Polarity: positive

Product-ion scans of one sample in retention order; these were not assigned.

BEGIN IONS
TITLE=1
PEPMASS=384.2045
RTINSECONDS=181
87.0427 5
89.0583 5
133.0909 7
144.0754 11
166.0920 5
233.0609 4
304.1151 4
381.7005 6
382.1929 5
384.2035 100
END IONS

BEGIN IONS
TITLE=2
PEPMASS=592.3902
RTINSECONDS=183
89.0613 32
133.0812 15
147.0999 11
235.1684 9
303.2084 9
307.1509 10
398.1361 9
408.1919 10
575.3652 49
592.3921 100
END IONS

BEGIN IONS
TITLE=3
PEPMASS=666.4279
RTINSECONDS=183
87.0458 27
89.0599 27
90.0632 29
335.1852 32
369.1488 31
649.3986 62
663.2764 27
663.3412 36
664.3341 30
666.4319 100
END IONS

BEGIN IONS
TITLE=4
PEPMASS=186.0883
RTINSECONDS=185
106.0260 6
125.9907 4
127.0979 4
140.1451 4
142.0389 7
149.1326 7
163.1149 3
169.1945 4
186.0883 100
END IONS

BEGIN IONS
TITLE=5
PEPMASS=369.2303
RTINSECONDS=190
89.0584 28
125.0992 9
133.0862 41
139.0757 8
146.0965 13
155.0984 29
177.1108 16
183.0987 11
349.1902 12
367.2091 100
END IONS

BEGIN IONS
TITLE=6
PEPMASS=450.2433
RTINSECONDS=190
89.0592 4
133.0861 4
188.1019 6
210.1140 5
439.2592 4
439.7475 3
447.2328 5
447.7382 7
448.2360 7
450.2436 100
END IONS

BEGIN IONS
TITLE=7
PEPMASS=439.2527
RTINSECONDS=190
89.0590 100
133.0836 81
144.0767 69
166.0900 72
177.1115 53
188.1028 66
199.1252 23
210.1197 29
254.1401 18
437.2520 21
END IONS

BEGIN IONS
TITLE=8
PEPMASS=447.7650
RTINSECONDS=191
89.0601 87
133.0839 70
144.0757 60
166.0892 74
177.1112 100
188.1031 74
210.1191 86
254.1374 51
439.2564 84
439.7513 55
END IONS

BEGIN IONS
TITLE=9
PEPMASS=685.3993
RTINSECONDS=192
214.1817 1
402.2424 1
437.2085 1
443.2762 1
457.1427 1
458.1432 1
682.4518 1
683.3229 1
683.3831 4
685.3966 100
END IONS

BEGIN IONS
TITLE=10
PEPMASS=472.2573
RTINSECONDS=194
89.0583 10
133.0847 7
166.0885 11
177.1162 6
461.2641 7
469.2519 9
469.2792 9
469.7462 7
470.2490 9
472.2561 100
END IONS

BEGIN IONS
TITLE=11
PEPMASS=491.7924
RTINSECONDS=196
89.0610 41
133.0834 100
144.0743 81
166.0912 91
177.1174 34
188.1035 30
210.1176 40
232.1313 65
483.2806 43
483.7819 53
END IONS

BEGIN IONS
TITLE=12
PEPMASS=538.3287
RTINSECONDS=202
89.0586 60
133.0844 100
134.0886 8
155.0988 42
177.1110 86
178.1151 12
199.1252 48
221.1380 37
243.1491 13
535.2871 14
END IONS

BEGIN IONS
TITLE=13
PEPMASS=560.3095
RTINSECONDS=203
89.0594 7
133.0845 11
177.1107 4
210.1142 6
232.1311 6
254.1412 6
549.3150 7
557.3013 13
557.8044 6
560.3102 100
END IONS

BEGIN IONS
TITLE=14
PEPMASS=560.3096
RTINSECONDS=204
89.0575 10
166.0890 4
177.1123 4
386.1177 4
549.3107 9
549.8199 6
557.8257 7
558.2966 8
558.3405 5
560.3099 100
END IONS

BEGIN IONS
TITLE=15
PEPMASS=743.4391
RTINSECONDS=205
263.0936 2
282.1866 2
430.6783 2
457.0385 2
740.3872 3
740.9195 3
740.9572 3
741.2440 3
741.3431 2
743.4376 100
END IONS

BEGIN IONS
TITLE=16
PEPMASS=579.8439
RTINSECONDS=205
89.0606 35
133.0836 74
166.0900 33
177.1115 61
188.0976 28
254.1458 31
276.1579 50
571.3334 100
571.8320 37
579.8381 72
END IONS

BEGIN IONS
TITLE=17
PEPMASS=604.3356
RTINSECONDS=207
133.0865 7
166.0934 7
177.1113 3
210.1173 4
593.3447 6
593.8599 6
601.3273 12
601.8522 17
602.3596 12
604.3365 100
END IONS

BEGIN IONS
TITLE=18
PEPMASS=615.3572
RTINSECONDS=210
89.0592 100
133.0477 22
133.0883 82
144.0748 45
166.0889 61
177.1105 34
188.1015 44
221.1379 52
252.1647 23
268.9230 25
END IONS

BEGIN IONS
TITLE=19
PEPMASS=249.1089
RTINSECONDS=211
156.0910 9
179.0975 8
185.0136 7
194.0823 7
213.1152 9
216.9895 9
227.0573 6
232.1009 6
233.1536 10
249.1101 100
END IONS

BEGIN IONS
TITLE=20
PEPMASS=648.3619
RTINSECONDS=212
133.0870 15
177.1101 4
232.1251 6
637.3701 8
637.8572 6
645.3525 16
645.8788 32
646.3957 13
646.4329 7
648.3594 100
END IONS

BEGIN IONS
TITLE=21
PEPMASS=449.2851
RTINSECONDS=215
87.0427 17
89.0588 54
102.0659 33
124.0781 19
133.0845 100
155.0979 30
177.1112 58
199.1268 12
221.1379 23
447.2055 12
END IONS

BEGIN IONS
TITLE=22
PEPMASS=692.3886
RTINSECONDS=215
131.0655 9
133.0857 11
188.0981 10
255.1454 7
298.1699 8
689.3055 7
689.3785 12
689.9082 31
690.4112 18
692.3882 100
END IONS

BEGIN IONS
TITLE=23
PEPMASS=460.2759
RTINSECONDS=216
89.0600 100
124.0792 19
133.0850 97
134.0882 20
144.0768 45
155.0947 18
166.0917 19
177.1091 61
202.1159 21
221.1375 46
END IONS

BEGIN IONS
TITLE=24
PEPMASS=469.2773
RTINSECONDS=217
80.0539 19
89.0599 77
124.0795 22
133.0861 100
144.0765 23
155.0990 27
166.0891 19
177.1086 27
221.1406 18
467.2552 31
END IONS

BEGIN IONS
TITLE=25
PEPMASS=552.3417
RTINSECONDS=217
89.0607 47
133.0842 100
147.1017 13
155.0998 17
177.1125 43
221.1383 17
228.1438 29
533.2217 13
549.2312 19
549.3039 25
END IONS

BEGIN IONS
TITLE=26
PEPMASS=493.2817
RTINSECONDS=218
89.0601 19
133.0834 21
144.0755 16
177.1220 7
233.0727 6
254.1386 6
490.2709 17
490.7710 16
491.2605 21
493.2803 100
END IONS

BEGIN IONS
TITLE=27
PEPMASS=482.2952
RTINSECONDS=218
80.0545 35
89.0583 100
102.0682 22
133.0864 67
144.0759 30
166.0905 21
177.1147 40
221.1373 25
479.2518 35
480.2677 21
END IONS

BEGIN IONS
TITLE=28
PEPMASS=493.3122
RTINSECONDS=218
89.0598 99
102.0684 38
124.0795 33
133.0860 100
144.0787 33
177.1146 28
188.1009 26
215.1343 25
490.2695 31
491.2587 38
END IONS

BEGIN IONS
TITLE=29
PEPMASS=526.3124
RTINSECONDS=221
89.0623 40
133.0864 100
144.0768 41
151.0833 68
166.0914 40
173.0968 35
177.1125 58
210.1139 51
239.1386 36
523.2925 60
END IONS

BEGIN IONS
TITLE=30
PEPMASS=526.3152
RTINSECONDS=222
89.0577 100
117.0979 15
133.0862 37
144.0728 16
155.1026 18
166.0880 22
177.1129 47
188.1053 54
210.1112 19
523.2869 14
END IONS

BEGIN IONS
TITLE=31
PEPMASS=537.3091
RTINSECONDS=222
89.0591 40
133.0861 53
166.0892 15
177.1134 54
188.1040 22
189.1035 18
232.1279 20
279.8191 15
535.3129 27
537.3043 100
END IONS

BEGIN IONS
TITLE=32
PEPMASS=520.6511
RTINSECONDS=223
89.0593 71
102.0687 41
124.0799 39
133.0864 100
155.0966 22
166.0871 14
168.1053 12
177.1135 33
199.1220 19
221.1365 17
END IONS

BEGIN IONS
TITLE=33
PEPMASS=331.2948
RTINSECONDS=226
120.0955 2
155.1429 7
212.2011 100
213.2037 11
295.1972 2
331.2943 44
END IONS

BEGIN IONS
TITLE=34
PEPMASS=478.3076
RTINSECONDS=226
89.0571 34
131.0880 17
133.0873 66
162.1072 20
177.1102 16
184.1238 32
251.1273 27
251.1610 100
419.2368 18
475.2681 19
END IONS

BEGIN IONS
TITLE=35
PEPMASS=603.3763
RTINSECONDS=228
87.0437 20
89.0584 42
124.0799 24
131.0677 21
133.0849 100
177.1093 24
221.1360 22
481.2582 18
601.3349 65
601.6653 58
END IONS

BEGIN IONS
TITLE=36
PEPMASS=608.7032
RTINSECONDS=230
89.0594 68
133.0870 100
155.1008 31
168.1072 22
177.1116 60
199.1218 26
221.1376 28
243.1529 19
605.2958 17
606.3295 18
END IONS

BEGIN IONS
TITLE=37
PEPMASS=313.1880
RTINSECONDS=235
81.0701 6
125.0572 6
126.0428 6
129.0706 7
171.0596 6
212.2017 10
219.1291 7
254.1180 6
295.1890 7
313.1868 100
END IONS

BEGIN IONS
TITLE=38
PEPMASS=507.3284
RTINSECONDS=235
80.0530 67
89.0584 50
102.0696 67
124.0810 34
133.0841 95
162.1028 42
166.0902 38
177.1096 100
504.2849 66
505.2707 42
END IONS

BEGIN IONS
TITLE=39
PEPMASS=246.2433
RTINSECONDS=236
95.0857 14
136.0968 6
174.0776 8
187.0896 8
208.0755 7
215.1027 6
220.0829 8
227.1814 15
228.1920 7
246.2432 100
END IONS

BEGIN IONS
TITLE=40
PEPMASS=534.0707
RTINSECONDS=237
80.0543 20
87.0434 31
89.0601 63
102.0674 50
124.0790 38
133.0862 100
146.0947 28
155.0979 30
177.1113 71
199.1245 23
END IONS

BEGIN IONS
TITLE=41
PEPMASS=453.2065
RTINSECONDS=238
133.0906 11
173.1751 8
215.1229 9
309.1661 9
324.9282 10
423.9928 9
433.2486 10
450.2231 10
451.2681 100
453.2089 77
END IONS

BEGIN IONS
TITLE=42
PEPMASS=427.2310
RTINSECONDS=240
119.0483 7
133.1031 6
192.1345 15
193.1467 8
214.1182 7
235.0523 6
239.1252 9
267.1206 7
309.1477 6
427.2307 100
END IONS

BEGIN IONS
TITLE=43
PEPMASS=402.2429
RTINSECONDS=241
211.1109 5
214.1199 100
215.1224 4
220.1173 7
229.1222 20
232.1304 2
306.6773 10
307.1784 3
315.6825 16
316.1843 5
END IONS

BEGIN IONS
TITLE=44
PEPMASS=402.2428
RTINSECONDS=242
211.1117 4
214.1198 100
215.1222 5
220.1165 6
229.1214 14
232.1309 3
306.6774 11
307.1804 3
315.6825 20
316.1841 6
END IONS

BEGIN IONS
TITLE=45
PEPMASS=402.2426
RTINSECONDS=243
211.1109 3
214.1197 100
215.1225 4
220.1164 5
229.1216 13
232.1300 2
306.6777 12
307.1801 3
315.6816 17
316.1841 6
END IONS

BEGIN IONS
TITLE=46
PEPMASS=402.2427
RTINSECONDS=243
211.1116 3
214.1198 100
215.1227 3
220.1173 7
229.1217 16
232.1297 3
306.6777 12
307.1790 3
315.6822 20
316.1844 5
END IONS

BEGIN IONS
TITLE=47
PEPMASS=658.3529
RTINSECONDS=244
179.0379 3
276.0902 45
277.0934 9
294.1006 81
295.1031 11
296.1086 2
312.1138 13
467.2217 100
468.2265 26
469.2207 6
END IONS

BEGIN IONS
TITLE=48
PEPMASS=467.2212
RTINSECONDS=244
161.0259 12
179.0385 22
192.1384 18
276.0910 50
277.1038 17
294.0984 100
295.0991 15
312.1118 17
313.1150 13
467.2232 42
END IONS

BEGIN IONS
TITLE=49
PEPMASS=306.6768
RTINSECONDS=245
192.1366 8
211.1147 7
215.1073 6
220.1164 23
229.1211 100
230.0846 6
230.1226 5
238.1285 14
305.1634 6
306.6757 30
END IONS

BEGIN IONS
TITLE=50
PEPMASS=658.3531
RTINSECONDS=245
161.0280 4
179.0363 8
276.0896 49
277.0955 5
294.1003 64
295.1059 11
312.1128 14
467.2204 100
468.2260 31
469.2277 4
END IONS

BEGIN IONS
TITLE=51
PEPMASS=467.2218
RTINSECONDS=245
179.0340 8
192.1360 7
193.0490 5
276.0901 54
277.0854 6
294.1016 100
295.1071 24
312.1146 21
465.2431 6
467.2200 27
END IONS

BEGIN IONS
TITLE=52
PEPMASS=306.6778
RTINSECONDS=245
211.1109 20
220.0661 10
220.1161 17
229.1216 100
230.1264 9
231.1189 8
238.1280 19
248.0946 8
305.1514 8
306.6798 24
END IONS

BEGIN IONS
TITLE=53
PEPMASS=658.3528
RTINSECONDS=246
177.1106 5
179.0355 4
276.0901 42
277.0929 8
294.1010 60
295.1019 8
312.1084 11
313.1169 5
467.2217 100
468.2243 27
END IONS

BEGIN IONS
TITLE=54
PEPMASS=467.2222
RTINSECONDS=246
124.0792 8
161.0273 14
179.0372 13
276.0561 9
276.0915 57
277.0924 13
294.0989 100
312.1082 39
465.2385 14
467.2195 40
END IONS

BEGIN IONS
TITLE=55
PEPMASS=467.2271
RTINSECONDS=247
179.0391 8
192.1355 14
249.1105 7
275.1530 7
276.0880 39
277.1742 9
294.0988 100
295.1054 7
312.1107 29
465.2532 10
END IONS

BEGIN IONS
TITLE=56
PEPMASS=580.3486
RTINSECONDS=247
89.0576 37
133.0846 55
177.1115 37
192.1371 60
265.1732 37
389.1683 37
389.1931 37
391.1990 44
577.3217 54
577.3572 100
END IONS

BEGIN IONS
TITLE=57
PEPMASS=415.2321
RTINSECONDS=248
97.1008 21
125.0943 16
171.0967 25
189.1107 22
225.1083 13
227.1278 16
282.1642 9
320.6696 11
397.2268 9
415.2339 100
END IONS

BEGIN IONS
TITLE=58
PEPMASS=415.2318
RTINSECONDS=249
83.0835 7
93.0719 8
171.0965 11
188.1111 10
214.1180 7
227.1239 7
317.1588 7
320.1253 6
339.1377 7
415.2331 100
END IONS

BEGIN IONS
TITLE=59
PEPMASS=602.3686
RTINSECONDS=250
87.0429 57
89.0581 74
133.0817 47
173.1152 64
177.1161 80
199.1202 65
331.1785 44
348.1291 57
599.3085 64
599.3514 100
END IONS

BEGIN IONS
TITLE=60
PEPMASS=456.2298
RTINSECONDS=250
132.0558 26
151.1209 19
209.1192 26
245.1389 30
251.1753 20
263.1664 28
265.1417 30
267.1536 100
268.1310 20
456.2289 64
END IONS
